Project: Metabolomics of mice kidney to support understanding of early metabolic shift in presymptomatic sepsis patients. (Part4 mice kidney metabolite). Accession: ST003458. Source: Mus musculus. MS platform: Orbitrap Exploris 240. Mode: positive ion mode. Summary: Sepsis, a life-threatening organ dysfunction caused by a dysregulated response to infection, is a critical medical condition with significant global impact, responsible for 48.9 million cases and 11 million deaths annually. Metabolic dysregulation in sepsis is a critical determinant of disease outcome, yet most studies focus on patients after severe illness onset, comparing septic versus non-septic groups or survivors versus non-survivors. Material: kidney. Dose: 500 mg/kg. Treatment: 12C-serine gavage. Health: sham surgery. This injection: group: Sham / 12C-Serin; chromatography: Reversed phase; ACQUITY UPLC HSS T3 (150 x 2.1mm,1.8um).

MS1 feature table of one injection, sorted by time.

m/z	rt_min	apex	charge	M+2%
107.070	6.17	2.3e5	-	-
269.126	6.17	1.9e5	-	-
827.407	6.18	1.5e6	3	-
621.058	6.18	1.3e6	-	-
368.229	6.18	1.2e6	-	-
620.808	6.18	1.2e6	-	-
328.732	6.18	9.6e5	2	-
269.147	6.18	6.2e5	-	-
312.153	6.18	6.0e5	-	-
535.796	6.18	5.7e5	2	-
415.748	6.18	5.7e5	2	-
400.735	6.18	5.3e5	2	-
370.200	6.18	4.9e5	-	-
574.617	6.18	3.8e5	3	-
241.658	6.18	3.0e5	-	-
563.623	6.18	2.6e5	3	-
404.222	6.18	2.4e5	-	-
201.123	6.18	2.4e5	-	-
134.081	6.18	2.2e5	-	-
117.055	6.19	1.2e6	-	-
541.650	6.19	8.9e5	3	-
497.232	6.19	7.7e5	-	-
450.287	6.19	6.6e5	-	-
144.066	6.19	4.1e5	-	-
209.138	6.19	3.7e5	-	-
614.625	6.19	2.5e5	-	-
534.623	6.19	2.3e5	-	-
166.086	6.20	1.7e6	-	-
289.116	6.20	1.5e6	1	-
259.105	6.20	1.2e6	-	-
439.267	6.20	7.8e5	-	-
594.846	6.20	6.9e5	2	-
393.727	6.20	6.3e5	-	-
615.831	6.20	5.8e5	-	-
820.438	6.20	4.8e5	3	-
615.580	6.20	4.0e5	2	-
382.227	6.20	4.0e5	-	-
647.344	6.20	3.7e5	-	-
786.580	6.20	3.6e5	-	-
374.872	6.20	3.1e5	-	-
432.246	6.20	3.0e5	-	-
249.123	6.20	2.8e5	-	-
282.143	6.20	2.4e5	-	-
605.837	6.20	2.0e5	-	-
569.312	6.21	2.0e6	2	-
693.832	6.21	1.3e6	2	-
462.890	6.21	1.2e6	3	-
243.134	6.21	8.6e5	-	-
411.221	6.21	5.9e5	-	-
692.918	6.21	5.5e5	2	-
261.144	6.21	5.0e5	-	-
373.245	6.21	3.8e5	-	-
643.969	6.21	3.7e5	-	-
391.237	6.21	3.6e5	-	-
171.115	6.21	2.7e5	-	-
735.403	6.21	2.5e5	2	-
599.391	6.22	1.8e6	1	-
621.766	6.22	1.2e6	2	-
593.345	6.22	1.0e6	3	-
843.142	6.22	9.0e5	3	-
584.377	6.22	6.2e5	-	-
371.229	6.22	5.9e5	-	-
265.122	6.22	5.7e5	-	-
389.239	6.22	5.6e5	-	-
472.241	6.22	5.0e5	1	-
607.676	6.22	4.6e5	3	-
612.352	6.22	4.2e5	3	-
135.102	6.22	2.9e5	-	-
714.452	6.22	2.8e5	-	-
173.081	6.22	2.8e5	-	-
374.238	6.22	2.5e5	-	-
583.976	6.22	2.3e5	-	-
516.303	6.22	2.1e5	-	-
647.397	6.23	1.7e6	3	-
549.986	6.23	1.6e6	3	-
632.859	6.23	9.4e5	2	-
632.608	6.23	7.4e5	2	-
743.431	6.23	5.6e5	-	-
743.181	6.23	5.3e5	-	-
520.785	6.23	5.3e5	2	-
576.317	6.23	4.7e5	-	-
559.321	6.23	4.5e5	-	-
233.149	6.23	4.3e5	-	-
824.475	6.23	4.2e5	2	-
502.948	6.23	3.6e5	3	-
618.856	6.23	3.1e5	2	-
435.272	6.23	2.1e5	-	-
588.073	6.23	2.0e5	-	-
486.305	6.23	2.0e5	-	-
147.076	6.24	1.9e6	-	-
415.261	6.24	1.8e6	2	-
288.155	6.24	1.3e6	-	-
310.137	6.24	1.1e6	-	-
324.156	6.24	7.8e5	-	-
607.865	6.24	6.0e5	-	-
346.138	6.24	5.8e5	-	-
312.153	6.24	5.2e5	-	-
459.264	6.24	4.7e5	2	-
360.202	6.24	4.7e5	-	-
304.187	6.24	4.5e5	-	-
548.648	6.24	4.3e5	-	-
290.171	6.24	4.1e5	-	-
548.481	6.24	3.9e5	-	-
284.081	6.24	3.9e5	-	-
821.967	6.24	3.7e5	2	-
785.416	6.24	3.5e5	-	-
314.208	6.25	1.9e6	-	-
657.976	6.25	8.7e5	-	-
387.297	6.25	7.9e5	-	-
658.176	6.25	7.7e5	-	-
658.378	6.25	5.5e5	-	-
657.776	6.25	5.3e5	1	-
822.218	6.25	5.3e5	2	-
777.064	6.25	4.5e5	3	-
317.111	6.25	4.4e5	-	-
754.425	6.25	4.3e5	-	-
580.807	6.25	4.2e5	2	-
654.375	6.25	3.8e5	-	-
332.182	6.25	3.6e5	-	-
583.050	6.25	2.6e5	-	-
600.279	6.25	2.3e5	-	-
274.176	6.27	2.0e6	-	-
296.158	6.27	1.4e6	-	-
681.352	6.27	1.4e6	2	-
239.137	6.27	1.3e6	-	-
185.128	6.27	1.0e6	-	-
454.571	6.27	9.8e5	3	-
607.273	6.27	8.3e5	1	-
363.243	6.27	8.1e5	2	-
523.292	6.27	7.1e5	2	-
515.794	6.27	5.3e5	-	-
530.294	6.27	5.1e5	-	-
787.433	6.27	4.0e5	-	-
391.564	6.27	3.6e5	-	-
366.166	6.27	2.7e5	-	-
603.744	6.27	2.2e5	-	-
586.842	6.27	2.1e5	-	-
508.272	6.28	1.6e6	3	-
761.905	6.28	6.7e5	1	-
209.138	6.28	4.8e5	-	-
553.280	6.28	4.7e5	3	-
485.640	6.28	4.4e5	3	-
557.245	6.28	3.3e5	-	-
800.742	6.28	2.1e5	3	-
329.218	6.29	8.7e5	-	-
805.907	6.29	5.1e5	-	-
634.342	6.29	4.2e5	-	-
555.314	6.29	3.2e5	-	-
560.666	6.29	2.7e5	-	-
536.809	6.29	2.7e5	-	-
369.678	6.29	2.6e5	-	-
357.213	6.29	2.6e5	-	-
657.285	6.29	2.3e5	-	-
657.041	6.29	2.1e5	-	-
606.323	6.30	1.8e6	2	-
275.160	6.30	1.6e6	1	-
500.585	6.30	1.3e6	3	-
690.789	6.30	1.1e6	-	-
690.589	6.30	1.1e6	-	-
625.003	6.30	1.1e6	3	-
570.804	6.30	9.1e5	2	-
862.984	6.30	8.5e5	-	-
316.187	6.30	6.9e5	-	-
690.990	6.30	6.7e5	-	-
750.374	6.30	6.0e5	-	-
683.366	6.30	5.2e5	2	-
577.291	6.30	5.2e5	2	-
690.390	6.30	4.5e5	1	-
863.485	6.30	4.3e5	-	-
225.123	6.30	4.0e5	-	-
527.355	6.30	4.0e5	-	-
483.620	6.30	3.8e5	-	-
293.150	6.30	3.8e5	-	-
359.229	6.30	2.4e5	-	-
581.988	6.30	2.2e5	3	-
297.143	6.30	2.2e5	-	-
579.312	6.30	2.1e5	-	-
371.193	6.30	2.0e5	-	-
441.788	6.31	1.4e6	2	-
358.207	6.31	1.2e6	-	-
495.756	6.31	7.3e5	-	-
743.456	6.31	7.1e5	3	-
509.298	6.31	7.0e5	-	-
863.234	6.31	7.0e5	-	-
780.942	6.31	6.1e5	2	-
648.682	6.31	5.6e5	3	-
539.303	6.31	5.0e5	3	-
481.941	6.31	4.8e5	3	-
566.336	6.31	4.6e5	-	-
430.266	6.31	4.5e5	-	-
676.905	6.31	3.7e5	2	-
532.293	6.31	3.4e5	-	-
227.175	6.31	3.2e5	-	-
862.734	6.31	3.2e5	1	-
813.199	6.31	2.9e5	-	-
294.861	6.31	2.5e5	-	-
169.086	6.31	2.5e5	-	-
500.814	6.31	2.3e5	-	-
160.097	6.31	1.9e5	-	-
302.208	6.32	1.7e6	-	-
